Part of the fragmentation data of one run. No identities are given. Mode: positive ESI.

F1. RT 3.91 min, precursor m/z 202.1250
67.9651 4
70.0771 8
78.0221 12
80.0261 22
95.0600 5
97.9911 4
105.0741 2
106.0360 59
107.0391 6
123.0230 13
124.1091 5
133.1091 6
135.0881 24
147.0170 4
157.0310 2
174.1500 100
175.1321 31
184.1011 23
185.0950 10

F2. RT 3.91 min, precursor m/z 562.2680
406.2310 2
434.2671 8
491.2640 100
492.2230 27
534.2300 33
535.2600 9

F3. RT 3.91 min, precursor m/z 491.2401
210.2450 2
220.0951 2
238.1201 9
254.1641 5
307.2001 3
406.2851 28
407.2480 3
434.2321 100
435.2050 19
445.2151 3
463.2540 34
464.1741 5
473.2000 3

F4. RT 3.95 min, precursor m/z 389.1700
120.1380 3
148.0830 4
150.0731 6
166.0461 8
176.1331 3
178.1101 7
187.0490 3
196.1721 23
197.1950 3
198.2530 3
215.1691 12
216.0841 3
241.0311 4
244.1071 44
245.0901 9
261.1001 13
263.1211 10
267.1561 4
273.1331 9
274.1451 4
292.1091 26
293.0760 6
295.1851 12
296.0940 3
315.1460 5
316.1561 3
325.1781 4
341.0880 100
342.1111 28
343.1310 13
344.1701 5
345.1581 11
353.0930 11
361.1100 6
371.1350 95
372.1290 26

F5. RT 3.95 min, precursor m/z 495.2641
171.0191 2
242.2740 3
268.1261 6
285.2131 8
311.2241 2
313.2031 4
325.1040 13
339.1651 14
340.1360 2
378.1530 5
382.2070 3
393.0981 2
396.1641 46
397.1151 7
398.1241 10
399.2010 3
410.2281 11
422.1521 3
424.1981 4
450.2160 24
451.1081 7
467.2321 100
468.2180 24
477.2040 81
478.1810 17

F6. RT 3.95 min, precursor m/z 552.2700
268.1711 3
285.1611 5
286.0160 2
311.2050 2
339.0951 5
343.1511 2
356.1830 4
382.1641 6
396.1951 2
410.2981 2
435.2201 3
436.1691 5
437.2961 3
438.1911 15
439.1510 4
453.2180 30
454.1721 9
455.2431 9
463.1500 2
466.1461 2
467.2180 6
477.1441 4
479.1750 4
495.2160 15
496.1860 3
506.2671 3
507.2380 19
508.2531 7
523.3080 5
524.2570 40
525.2701 12
533.3931 3
534.2410 100
535.1940 27
536.1180 2

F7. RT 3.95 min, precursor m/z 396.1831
155.0391 2
211.1181 3
214.1430 2
222.1550 2
228.1081 5
268.1880 19
281.7061 2
299.2291 18
311.1110 13
325.1521 7
350.0850 4
351.1320 10
368.1521 58
369.1371 6
378.1970 100
379.1320 14

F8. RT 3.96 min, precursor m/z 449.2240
179.0470 3
207.1091 14
211.2001 3
224.0941 11
226.1451 7
240.1160 5
283.1601 7
295.1180 15
296.1111 5
323.1721 7
324.2120 8
334.1160 7
335.1421 3
352.1221 87
353.1131 20
362.1741 8
378.2050 4
380.1270 10
381.1251 3
386.1391 4
390.1441 6
392.1511 8
393.1421 5
403.0970 4
404.1360 9
405.2331 7
408.2080 3
419.1470 5
420.1821 10
421.2491 25
422.1551 9
425.3941 3
430.2201 19
431.1971 100
432.1461 48
433.1411 5

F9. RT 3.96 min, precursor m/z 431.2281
150.1060 10
168.9041 15
178.0681 16
178.9970 12
190.9671 23
198.1410 23
206.1111 100
207.0470 8
226.1300 47
259.0280 20
263.1691 20
268.0190 8
282.1390 14
284.9080 10
286.9180 8
305.1220 19
316.2570 10
317.9521 12
319.0261 12
330.1000 12
333.0950 28
334.1550 12
341.9510 10
350.3600 9
360.0450 8
362.1620 23
365.2250 8
374.3521 16
385.2780 12
386.1241 25
403.1310 45
404.2480 25
413.1070 61
414.0791 53
417.3271 19
421.2381 29

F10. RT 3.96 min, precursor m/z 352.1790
115.0070 3
164.9300 2
209.9551 2
224.1470 6
225.9890 3
236.1760 4
240.2211 12
252.1420 6
254.0301 2
255.1731 13
259.9081 3
266.1620 4
288.0201 3
289.9270 4
294.3571 6
295.1641 100
296.0570 27
305.9100 2
307.1781 25
308.1611 3
309.1671 7
317.0320 2
323.1411 20
324.1720 56
325.1060 16
333.1481 5
334.1680 31

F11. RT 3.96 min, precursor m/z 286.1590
142.0871 4
183.1481 19
189.1111 100
190.1650 7
211.0791 63
211.9850 9

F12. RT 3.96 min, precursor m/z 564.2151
335.0650 6
356.2231 6
419.7901 5
421.0441 6
430.9050 5
436.1530 9
437.1051 5
449.2371 12
450.1841 11
450.9860 5
456.9901 5
466.3940 6
473.1610 13
475.1680 16
475.9030 8
477.1081 8
480.6951 6
485.2661 8
490.0181 4
491.1610 6
492.1700 8
493.1941 31
494.2520 6
499.2971 5
502.3560 5
518.1620 12
519.2390 13
521.0740 6
528.1360 15
529.1770 10
536.1730 41
537.2250 16
546.2241 89
547.1580 100
548.1880 10
550.2300 5

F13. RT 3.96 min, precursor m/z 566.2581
286.1091 5
296.0660 5
386.0770 5
394.0611 6
397.1900 7
408.1160 6
416.2631 6
423.0851 5
448.5070 9
450.3231 11
451.1790 7
452.1810 11
467.2640 6
470.2200 5
475.2500 6
476.9641 9
491.1160 8
500.2371 15
501.1891 10
505.2201 6
507.2190 8
511.0181 5
512.2560 7
518.2451 7
519.1750 9
521.0790 8
529.2070 16
530.2930 13
531.2781 14
537.1940 22
538.2690 12
539.5201 6
547.1771 58
548.1671 70
549.2261 100
550.0840 5

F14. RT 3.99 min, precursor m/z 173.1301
69.9061 5
116.0641 100
117.0511 3
127.1391 26
155.0871 11

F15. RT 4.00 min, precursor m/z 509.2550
301.2040 3
319.1690 5
358.1611 4
376.1821 4
393.2211 2
394.2841 7
461.2730 80
462.2570 14
473.2170 34
474.1570 4
490.3011 3
491.2440 100
492.2040 14

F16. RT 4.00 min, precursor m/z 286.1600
116.0661 67
117.0971 3
143.0971 18
171.0721 100
172.0881 6
173.1021 30
189.0411 3
268.0011 3

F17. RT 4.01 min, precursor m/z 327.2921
127.1301 100
128.1590 10
172.9890 3
212.1671 5
219.1380 4
266.2141 3
271.0911 6
282.0090 5
286.0780 2
299.0710 8
300.2061 9
309.1190 6
310.1071 44

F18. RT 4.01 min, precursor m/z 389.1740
150.0921 6
160.0131 5
166.0901 6
178.0770 6
196.1281 26
215.1311 12
219.0631 8
226.1030 5
244.0871 41
245.1371 11
261.1381 14
263.1541 12
273.0651 8
274.1390 5
292.1090 31
293.0930 7
295.1801 7
296.1721 4
323.0900 6
324.1490 4
325.1371 7
332.0961 5
341.1420 82
342.0811 25
343.1261 17
344.1351 6
345.1750 16
346.1601 5
353.1480 19
354.1831 8
360.1651 5
361.1381 10
362.1431 5
370.1781 8
371.1530 100
372.0930 36

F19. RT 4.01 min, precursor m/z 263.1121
120.0530 7
144.0770 14
160.1550 6
164.1270 6
165.1100 12
165.9721 100
187.2250 13
191.1280 14
194.0620 9
195.9930 13
200.0010 9
206.1300 12
207.0630 19
216.8361 63
222.9770 6
234.1420 39
235.0161 40
236.1441 19
237.0190 5
244.0721 56
245.0390 44
246.2501 19
253.8361 6

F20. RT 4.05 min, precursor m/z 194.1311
70.0061 12
81.0250 13
94.9950 3
96.1021 5
97.0650 6
98.1371 17
99.9930 3
106.8970 2
110.0520 4
111.0751 3
121.0550 9
122.1301 28
123.1050 19
123.9710 3
125.0571 21
130.0760 3
133.9770 11
136.0601 8
137.0370 4
138.1031 8
146.1031 20
146.8981 6
148.1820 19
149.0670 9
150.1511 3
151.1451 3
152.1781 9
158.0191 3
164.0970 25
165.0311 18
166.1441 67
167.1671 86
167.8301 3
175.0761 9
176.0731 100
177.0460 13

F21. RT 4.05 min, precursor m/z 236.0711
122.0271 7
139.0720 7
144.8391 10
147.1041 5
148.0281 14
149.0581 13
150.0761 14
152.0530 13
158.9491 6
160.0611 10
161.9630 10
162.9731 6
164.1761 16
165.0410 7
172.0021 9
175.1921 10
176.1251 24
177.1950 10
180.0490 6
189.1491 19
190.1181 26
191.1231 31
192.0061 49
193.1320 10
194.1131 63
195.0181 14
200.1180 21
201.0780 11
205.1261 19
206.1591 27
207.1601 42
208.1570 77
209.0951 20
217.1801 38
218.1280 100
219.0000 28

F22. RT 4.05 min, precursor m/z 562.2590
406.3191 2
434.2010 8
435.1931 2
491.2710 100
492.2780 28
534.2300 31
535.2501 7

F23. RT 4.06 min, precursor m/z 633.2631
333.0471 5
357.3730 5
382.1971 7
396.2841 4
406.1731 10
434.2280 11
436.1980 5
470.1880 4
491.2721 14
501.2001 10
519.1490 8
544.1910 4
557.2590 4
558.1700 5
562.2870 100
563.2740 10
566.1980 21
567.1330 13
568.2051 6
578.3671 5
580.1031 4
585.4510 5
587.2111 4
588.0870 4
589.2571 8
590.3021 5
596.2581 27
597.3221 28
598.2670 6
605.2701 16
606.2820 6
614.1970 39
615.2261 48
616.2151 20
616.9880 7
624.8641 4

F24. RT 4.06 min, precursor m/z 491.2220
220.1701 2
238.0900 9
254.1631 4
394.2360 2
406.2981 29
407.2131 7
434.1941 100
435.1411 26
463.2791 31
464.2031 7
473.2000 3

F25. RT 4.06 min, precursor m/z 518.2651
189.1940 7
233.1160 6
281.1171 11
299.1180 6
313.0300 6
346.2220 13
347.1810 6
374.2990 9
388.1241 7
403.2271 23
415.1760 8
420.1901 8
427.1971 9
446.0650 14
452.1720 13
464.0551 11
469.2041 6
471.1750 8
472.2451 6
473.1400 7
474.1671 10
475.1880 6
481.1630 14
482.1920 24
483.0890 7
489.1731 26
490.2081 28
491.3170 22
494.1790 7
494.8160 17
499.1741 41
500.2381 100
501.1291 22
503.1651 14
508.4041 11
509.4061 19

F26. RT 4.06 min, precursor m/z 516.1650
313.2170 7
315.1570 9
359.1670 8
371.1121 10
373.1190 12
374.1521 8
391.1701 7
397.2370 8
401.1930 15
402.1071 7
407.2231 8
414.0981 8
425.1530 10
441.0970 7
445.0280 9
449.2420 29
450.2281 24
451.1601 20
453.1660 7
455.2210 7
469.1151 12
470.2870 10
471.1691 8
472.2681 17
473.2010 9
479.2480 28
480.2030 33
481.2720 15
486.1480 8
488.1841 18
489.2191 43
497.2431 75
498.1991 100
499.1780 67
506.3631 11
507.2780 24

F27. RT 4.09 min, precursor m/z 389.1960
120.0740 4
148.0671 4
150.0481 11
160.0800 3
166.1621 9
178.0401 4
196.1140 19
197.0681 4
215.2221 8
226.0441 8
244.0901 53
245.0011 14
261.1391 9
263.0970 10
273.1811 9
285.0191 3
292.1480 31
293.1241 5
295.1551 12
296.1690 4
315.0630 9
325.0800 8
341.1160 100
342.0701 25
343.1311 16
344.1901 5
345.2131 11
346.2340 4
353.1471 11
354.1501 4
360.1651 3
361.1721 5
370.3560 4
371.1631 95
372.0750 26
372.9641 4

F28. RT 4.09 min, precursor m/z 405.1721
189.0760 10
196.1390 7
237.0241 10
255.0780 11
262.2151 10
267.0990 13
280.1190 9
286.3051 19
288.0610 9
292.0451 13
308.1851 16
329.1080 9
332.0670 15
334.1201 8
335.0670 8
336.2491 8
339.1060 39
340.1160 10
344.1370 12
346.0911 11
347.1801 8
357.2161 37
358.1181 20
359.1500 18
359.9491 12
361.0290 14
361.9890 18
364.1600 13
369.1420 21
375.9771 9
377.0410 15
377.8251 19
378.8921 9
387.1160 85
388.1440 100
389.0070 42

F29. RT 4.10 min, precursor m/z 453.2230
169.1631 3
226.1940 2
254.1410 4
257.0601 3
297.1680 3
311.1091 12
323.2131 3
325.2191 13
326.2401 3
351.2260 12
352.1790 4
354.0800 2
380.3511 2
382.2021 20
383.2101 4
407.2511 5
408.2220 14
409.2140 6
424.1790 3
425.2391 66
426.1870 16
435.1931 100
436.1951 24

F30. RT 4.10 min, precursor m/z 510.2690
311.1561 4
319.2121 4
337.1821 4
339.2090 9
341.1790 3
358.0760 4
365.2061 4
376.0870 3
393.2100 4
394.2790 9
395.1591 8
396.2100 7
397.2601 3
406.0121 3
435.2050 19
436.1991 6
444.6861 3
453.1501 4
461.2480 63
462.2660 54
463.0681 6
464.1651 4
465.2151 3
473.1960 32
474.2170 20
475.1490 3
481.2341 34
482.2401 16
483.1701 3
487.1861 7
491.2480 86
492.2330 100
493.2161 29
494.1541 5
501.6000 3
502.2471 3

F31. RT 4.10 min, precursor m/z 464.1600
299.9720 4
301.0570 5
319.0441 7
320.2151 5
321.1580 4
323.0090 4
349.0830 7
350.3071 4
351.2881 5
364.1180 4
366.1561 6
376.1920 5
379.1970 4
389.1510 4
390.1281 5
393.2610 6
394.1680 8
397.3851 4
398.1201 7
403.2591 6
416.0540 4
417.1821 7
418.1451 6
419.2411 6
420.1960 5
421.2790 6
427.0800 8
428.1591 13
429.0531 9
435.1230 7
436.0970 20
437.1211 8
445.2141 37
446.1551 100
447.1821 29
448.4540 4

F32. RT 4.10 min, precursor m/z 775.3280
628.2560 5
683.3160 17
684.4091 7
711.3350 62
712.2820 28
731.4291 2
747.3380 100
748.3511 27
758.4070 2

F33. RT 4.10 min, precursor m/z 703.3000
237.1320 11
251.1441 15
252.1420 10
276.1270 11
294.1951 25
306.9631 15
311.1170 28
336.2461 16
351.2451 14
396.1801 15
454.1031 11
470.2401 46
471.2010 19
480.3401 16
487.2291 44
498.2070 91
499.2111 49
515.2991 59
516.0461 12
532.1481 20
548.3580 11
549.2090 50
550.1960 33
571.2881 11
572.0710 14
583.1260 13
624.3800 12
628.3710 20
641.2130 10
643.1960 9
646.3610 25
651.2441 19
668.1830 29
669.1800 12
685.2661 94
686.3591 100

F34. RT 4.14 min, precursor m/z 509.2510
301.1351 2
319.1701 4
337.1330 3
358.1741 2
376.1501 3
393.1650 2
394.2050 6
461.2121 73
462.2071 11
473.2480 30
474.2141 4
491.2350 100
492.2230 14

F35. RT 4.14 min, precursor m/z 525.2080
211.2580 5
331.1380 19
332.0901 9
345.0420 5
359.2540 7
379.1460 5
381.1871 15
382.1300 15
387.0130 9
402.3751 8
412.3070 8
412.9340 6
415.1200 5
422.7971 10
428.1330 8
429.0490 5
431.0910 8
433.1400 6
444.1790 14
460.0421 17
465.9480 9
477.1760 31
478.1261 14
479.4150 5
480.1480 12
489.0760 15
490.2100 18
493.2670 5
494.2650 5
498.1251 32
501.1870 19
504.9460 8
507.2241 100
508.2191 91
509.2401 32
516.2050 12

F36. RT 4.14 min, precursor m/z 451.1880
205.1311 9
247.1401 5
259.1861 2
263.1741 3
286.0850 5
304.1541 25
305.1330 3
324.1620 17
332.1711 31
333.0611 4
352.1160 44
353.1501 9
359.1261 3
380.1060 7
387.1360 17
388.1780 3
422.2631 3
423.1930 100
424.1280 16
433.2161 4
434.1471 11

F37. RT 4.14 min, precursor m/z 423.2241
120.1190 3
166.0441 18
202.1631 33
203.1060 7
205.0000 3
219.1330 3
222.1590 27
222.8071 2
229.9951 7
247.1831 9
257.1040 12
258.2061 4
260.0970 3
285.2491 7
286.0471 4
304.1551 14
324.1331 32
325.2050 5
348.3011 4
349.1450 100
350.1461 20
351.3011 5
352.1311 54
353.1481 3
359.1530 67
360.2041 16
378.2301 3
405.3351 8
406.1450 37
407.1241 11

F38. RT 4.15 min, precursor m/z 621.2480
352.0860 5
405.8351 9
433.1651 9
439.1731 5
445.1541 6
452.1490 5
470.2701 8
476.2090 6
488.2731 6
493.2161 5
502.2730 6
505.2421 8
506.1500 8
507.1451 11
519.4020 6
531.7761 8
539.2471 9
547.2010 5
550.1490 8
554.1310 7
557.2801 33
558.3700 7
564.2750 6
574.1191 7
576.1950 7
577.1490 8
578.1740 5
584.2300 18
585.1171 19
586.2911 6
592.3080 15
593.1910 52
594.3701 17
602.2610 49
603.1841 100
604.2061 31

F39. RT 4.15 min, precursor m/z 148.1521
91.0130 5
105.0851 57
106.0641 6
117.0231 2
120.0991 100
121.1161 4
129.1040 2
131.0691 10

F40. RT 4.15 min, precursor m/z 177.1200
89.0670 21
104.9960 2
119.9800 8
121.0571 11
122.0621 5
131.1361 15
132.1761 5
133.0550 13
134.0820 35
135.0450 29
136.0281 11
146.1850 4
147.0661 5
148.1931 72
149.0911 100
150.0630 14
159.0851 19
162.1290 4
167.1340 2
169.0141 3

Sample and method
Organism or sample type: Trichophyton erinacei
Mass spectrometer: Orbitrap Fusion
Sample: material: culture broth extract; strain: IMI 101051; medium: Sabouraud dextrose broth; extract: HP-20 resin, acetone eluate
Title: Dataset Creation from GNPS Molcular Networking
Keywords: Hedgehog, Trichophyton, Benzylpenicillin
